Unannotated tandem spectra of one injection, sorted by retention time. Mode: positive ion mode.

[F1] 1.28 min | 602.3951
m/z | Abundance
:-: | :-:
104.107 | 31
184.073 | 101
483.246 | 13
526.328 | 59
542.319 | 19
544.339 | 1000
602.390 | 150

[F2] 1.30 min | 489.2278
m/z | Abundance
:-: | :-:
59.063 | 266
119.085 | 56
120.089 | 24
133.065 | 29
134.070 | 10
135.080 | 16
136.083 | 8
147.062 | 6
249.112 | 30
250.117 | 30
281.142 | 12
282.146 | 8
292.158 | 12
296.119 | 7
303.231 | 7
309.164 | 7
310.179 | 12
319.056 | 10
369.202 | 6
415.203 | 14
416.218 | 92
431.177 | 23
436.380 | 8
471.311 | 5
471.339 | 13
472.277 | 139
472.332 | 14
472.347 | 12
487.659 | 6
487.692 | 8
489.229 | 1000

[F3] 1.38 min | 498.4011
m/z | Abundance
:-: | :-:
86.097 | 28
88.114 | 18
89.063 | 37
100.111 | 24
125.000 | 53
127.002 | 24
133.087 | 74
171.116 | 17
177.114 | 41
184.073 | 1000
185.077 | 458
186.078 | 367
221.128 | 18
309.199 | 14
314.275 | 15
327.201 | 235
372.968 | 27
417.366 | 19
438.184 | 34
463.359 | 27
480.335 | 111
481.378 | 233
496.758 | 27
498.397 | 693

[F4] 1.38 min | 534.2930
m/z | Abundance
:-: | :-:
88.112 | 11
100.113 | 6
102.126 | 7
162.955 | 30
184.069 | 5
223.050 | 11
271.223 | 8
313.273 | 18
335.173 | 10
361.095 | 9
415.145 | 5
417.122 | 11
417.159 | 13
463.353 | 6
473.184 | 29
473.694 | 9
475.223 | 230
477.052 | 10
481.360 | 17
489.219 | 18
493.101 | 102
517.212 | 54
517.244 | 14
517.262 | 16
517.357 | 6
517.388 | 20
526.332 | 9
532.622 | 6
534.294 | 1000

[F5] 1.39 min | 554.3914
m/z | Abundance
:-: | :-:
184.073 | 413
413.271 | 53
478.332 | 33
496.341 | 1000
501.398 | 22
519.405 | 43
537.414 | 32
542.327 | 11
554.395 | 256

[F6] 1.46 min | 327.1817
m/z | Abundance
:-: | :-:
59.060 | 21
88.112 | 58
88.119 | 22
98.984 | 330
100.076 | 22
100.111 | 16
103.045 | 12
109.103 | 12
119.083 | 41
127.086 | 18
151.049 | 24
152.061 | 93
153.079 | 15
155.083 | 29
174.989 | 151
184.062 | 21
202.078 | 11
209.173 | 51
215.023 | 84
227.085 | 56
228.087 | 18
229.095 | 36
233.033 | 12
240.145 | 24
251.002 | 220
251.056 | 19
267.164 | 1000
268.138 | 90
268.172 | 51
268.266 | 19
285.168 | 116
291.225 | 20
309.281 | 14
310.165 | 21
310.187 | 28
310.226 | 21

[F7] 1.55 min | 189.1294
m/z | Abundance
:-: | :-:
77.039 | 128
79.059 | 91
88.111 | 49
103.053 | 110
105.071 | 270
119.087 | 28
133.064 | 1000
141.063 | 41
156.092 | 22
157.113 | 22
159.089 | 44
161.138 | 11
174.122 | 46
189.127 | 973

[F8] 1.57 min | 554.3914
m/z | Abundance
:-: | :-:
104.108 | 29
184.073 | 133
478.328 | 89
496.340 | 1000
554.394 | 143

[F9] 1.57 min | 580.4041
m/z | Abundance
:-: | :-:
104.107 | 20
119.089 | 12
124.999 | 10
184.071 | 312
281.162 | 13
325.190 | 13
496.339 | 23
497.342 | 10
504.350 | 27
518.307 | 11
520.305 | 24
520.656 | 12
522.353 | 1000
531.272 | 36
539.125 | 12
545.414 | 17
563.330 | 36
563.349 | 13

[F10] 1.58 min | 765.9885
m/z | Abundance
:-: | :-:
104.109 | 22
459.249 | 218
516.674 | 12
518.323 | 1000
519.330 | 66
765.985 | 233

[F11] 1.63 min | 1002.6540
m/z | Abundance
:-: | :-:
104.108 | 7
184.073 | 7
459.248 | 14
460.260 | 5
478.329 | 7
496.341 | 59
497.344 | 7
510.364 | 9
518.318 | 115
519.325 | 15
522.352 | 10
523.356 | 6
534.293 | 50
544.337 | 7
545.344 | 6
754.989 | 8
991.670 | 159
992.643 | 5
992.678 | 9
999.447 | 8
1002.657 | 1000

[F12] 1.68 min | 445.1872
m/z | Abundance
:-: | :-:
57.075 | 7
59.064 | 6
83.050 | 5
88.113 | 5
143.084 | 6
147.026 | 6
147.114 | 16
159.082 | 8
163.059 | 5
171.122 | 5
205.040 | 19
213.164 | 6
215.144 | 23
223.051 | 83
241.061 | 13
243.172 | 7
243.190 | 5
257.031 | 16
265.203 | 13
271.207 | 36
279.116 | 64
287.196 | 6
297.128 | 15
325.229 | 8
333.067 | 73
335.180 | 35
385.165 | 11
385.280 | 7
389.129 | 240
409.339 | 5
427.309 | 10
428.311 | 12
429.081 | 6
445.190 | 1000

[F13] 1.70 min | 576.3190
m/z | Abundance
:-: | :-:
100.113 | 71
104.106 | 34
147.023 | 16
165.030 | 29
183.040 | 71
184.075 | 198
229.000 | 224
271.048 | 12
337.188 | 10
379.104 | 70
417.160 | 18
425.232 | 17
435.171 | 672
459.247 | 27
477.215 | 703
494.360 | 10
502.327 | 107
513.341 | 13
518.300 | 13
518.323 | 31
520.241 | 14
520.340 | 1000
544.824 | 13
546.316 | 13
558.460 | 30
559.293 | 79
559.357 | 11
559.385 | 11
574.577 | 16
576.320 | 977

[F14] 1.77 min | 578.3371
m/z | Abundance
:-: | :-:
88.114 | 258
102.129 | 26
166.134 | 5
183.042 | 7
229.002 | 20
379.107 | 6
393.081 | 10
435.172 | 58
437.161 | 13
457.200 | 17
480.341 | 7
491.234 | 33
520.336 | 22
521.349 | 12
522.348 | 8
533.282 | 6
542.447 | 9
543.372 | 11
560.471 | 12
561.273 | 9
578.336 | 1000

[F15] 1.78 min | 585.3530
m/z | Abundance
:-: | :-:
59.065 | 133
100.114 | 6
104.108 | 9
113.097 | 42
113.110 | 6
171.149 | 100
251.185 | 6
251.203 | 20
289.175 | 5
298.222 | 14
299.122 | 26
343.191 | 27
361.230 | 84
392.356 | 12
408.326 | 50
473.266 | 74
484.369 | 17
493.353 | 17
498.361 | 13
526.254 | 14
529.109 | 18
532.422 | 18
532.455 | 18
550.440 | 9
550.458 | 39
550.470 | 35
568.452 | 19
568.476 | 26
585.357 | 1000

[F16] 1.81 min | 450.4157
m/z | Abundance
:-: | :-:
59.062 | 24
60.086 | 11
84.083 | 8
88.113 | 784
102.129 | 17
141.130 | 14
239.160 | 13
319.205 | 15
367.161 | 28
377.092 | 50
390.340 | 17
414.359 | 35
433.152 | 303
433.219 | 46
433.330 | 42
450.415 | 1000

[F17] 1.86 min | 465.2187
m/z | Abundance
:-: | :-:
119.085 | 73
129.070 | 15
131.085 | 39
143.086 | 17
145.101 | 20
147.085 | 19
149.050 | 15
167.063 | 44
193.096 | 15
195.114 | 18
197.069 | 97
205.098 | 27
207.116 | 16
211.051 | 15
213.052 | 40
219.118 | 13
220.123 | 259
223.150 | 129
224.172 | 34
225.067 | 103
234.139 | 21
235.147 | 1000
236.153 | 18
237.164 | 187
249.165 | 14
259.014 | 118
281.107 | 118
299.118 | 63
313.133 | 119
331.146 | 464
345.210 | 17
429.341 | 22
430.333 | 54
447.342 | 16
448.357 | 73
465.220 | 303

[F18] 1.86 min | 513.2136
m/z | Abundance
:-: | :-:
184.072 | 28
185.075 | 12
186.076 | 22
250.985 | 18
393.184 | 20
457.150 | 1000
495.353 | 26
513.214 | 406

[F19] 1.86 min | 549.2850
m/z | Abundance
:-: | :-:
59.063 | 68
104.108 | 12
119.085 | 33
120.089 | 13
133.065 | 8
184.071 | 30
185.075 | 9
263.126 | 8
264.130 | 7
397.198 | 8
398.203 | 8
412.176 | 9
435.159 | 8
435.181 | 6
437.192 | 108
489.233 | 8
490.242 | 53
531.367 | 13
532.274 | 187
549.287 | 1000

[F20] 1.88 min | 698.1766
m/z | Abundance
:-: | :-:
184.073 | 27
498.152 | 17
500.168 | 11
521.121 | 29
521.144 | 88
550.178 | 25
559.418 | 17
579.136 | 19
580.355 | 35
594.161 | 170
621.297 | 16
635.274 | 10
636.142 | 10
636.343 | 30
638.157 | 1000
638.271 | 10
656.143 | 13
656.172 | 66
698.179 | 636

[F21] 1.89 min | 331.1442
m/z | Abundance
:-: | :-:
88.118 | 13
91.055 | 78
92.056 | 37
98.985 | 45
149.022 | 95
150.025 | 108
174.990 | 35
176.986 | 42
193.100 | 18
203.085 | 18
205.104 | 85
206.087 | 29
211.061 | 21
220.124 | 661
223.148 | 89
235.147 | 1000
237.162 | 19
240.079 | 13
252.993 | 35
254.997 | 22
271.215 | 10
281.110 | 35
313.136 | 96
314.144 | 122
331.144 | 190

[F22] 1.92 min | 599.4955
m/z | Abundance
:-: | :-:
59.064 | 103
97.078 | 26
100.121 | 9
104.109 | 32
109.077 | 19
119.086 | 29
163.114 | 79
179.104 | 39
184.071 | 62
185.077 | 24
186.074 | 8
219.172 | 258
255.226 | 21
307.118 | 26
318.180 | 16
319.195 | 314
346.177 | 28
364.189 | 56
375.184 | 6
435.249 | 12
436.253 | 9
436.266 | 19
470.199 | 68
470.228 | 259
492.344 | 13
494.345 | 20
509.731 | 20
510.362 | 33
511.353 | 169
512.361 | 387
526.286 | 242
531.272 | 55
539.333 | 34
539.364 | 52
581.486 | 7
599.493 | 1000

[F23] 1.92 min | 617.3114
m/z | Abundance
:-: | :-:
104.107 | 27
133.086 | 22
134.090 | 17
177.112 | 13
415.252 | 30
416.257 | 36
417.257 | 41
418.262 | 104
473.266 | 342
499.151 | 36
532.337 | 1000
544.153 | 14
557.161 | 18
558.163 | 166
599.473 | 24
600.465 | 16
615.346 | 16
617.315 | 798

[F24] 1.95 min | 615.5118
m/z | Abundance
:-: | :-:
89.060 | 141
133.085 | 311
134.089 | 73
177.111 | 170
178.115 | 62
221.136 | 51
371.224 | 46
372.232 | 44
415.254 | 712
416.257 | 1000
474.272 | 35
533.341 | 114
598.461 | 237

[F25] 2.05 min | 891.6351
m/z | Abundance
:-: | :-:
269.301 | 14
360.363 | 1000
361.368 | 690
403.188 | 13
403.285 | 16
531.266 | 19
532.276 | 33
549.329 | 11
802.761 | 10
891.634 | 277

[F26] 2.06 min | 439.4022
m/z | Abundance
:-: | :-:
88.114 | 12
89.061 | 161
90.065 | 36
133.086 | 265
134.089 | 88
151.098 | 34
177.112 | 62
178.117 | 41
195.123 | 29
196.125 | 25
239.149 | 1000
240.152 | 783
319.200 | 10
421.366 | 24
422.355 | 787

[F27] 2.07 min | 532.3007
m/z | Abundance
:-: | :-:
91.054 | 20
111.043 | 14
117.067 | 15
119.086 | 1000
120.089 | 385
133.065 | 187
134.068 | 75
177.088 | 14
199.109 | 15
235.147 | 26
236.154 | 34
237.162 | 15
243.103 | 27
244.104 | 19
261.108 | 20
263.128 | 78
264.132 | 61
280.127 | 19
307.120 | 60
308.122 | 58
397.203 | 65
398.207 | 138
411.181 | 50
412.183 | 125
473.264 | 106
515.352 | 15

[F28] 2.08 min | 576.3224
m/z | Abundance
:-: | :-:
88.114 | 458
119.086 | 137
133.065 | 28
235.147 | 11
237.164 | 5
243.102 | 7
263.128 | 57
307.117 | 20
397.201 | 59
411.181 | 34
433.154 | 8
531.273 | 354
574.488 | 10
576.323 | 1000

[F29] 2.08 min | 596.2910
m/z | Abundance
:-: | :-:
88.112 | 287
109.107 | 5
385.342 | 8
405.358 | 8
422.367 | 8
462.129 | 6
477.131 | 22
499.078 | 13
533.194 | 6
536.257 | 19
536.288 | 42
543.461 | 15
560.475 | 9
560.484 | 12
561.485 | 47
578.479 | 50
578.501 | 6
579.403 | 6
579.502 | 42
596.290 | 1000

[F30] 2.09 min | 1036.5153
m/z | Abundance
:-: | :-:
119.085 | 38
133.065 | 13
263.128 | 17
307.116 | 20
397.202 | 64
411.181 | 35
531.275 | 1000
548.301 | 458
1036.510 | 341

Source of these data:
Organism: Homo sapiens
Study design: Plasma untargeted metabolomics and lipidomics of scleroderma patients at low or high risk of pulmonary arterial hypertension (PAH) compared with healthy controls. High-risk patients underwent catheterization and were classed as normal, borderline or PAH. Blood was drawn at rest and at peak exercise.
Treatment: peak exercise
Clinical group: healthy control
Material: plasma
Method: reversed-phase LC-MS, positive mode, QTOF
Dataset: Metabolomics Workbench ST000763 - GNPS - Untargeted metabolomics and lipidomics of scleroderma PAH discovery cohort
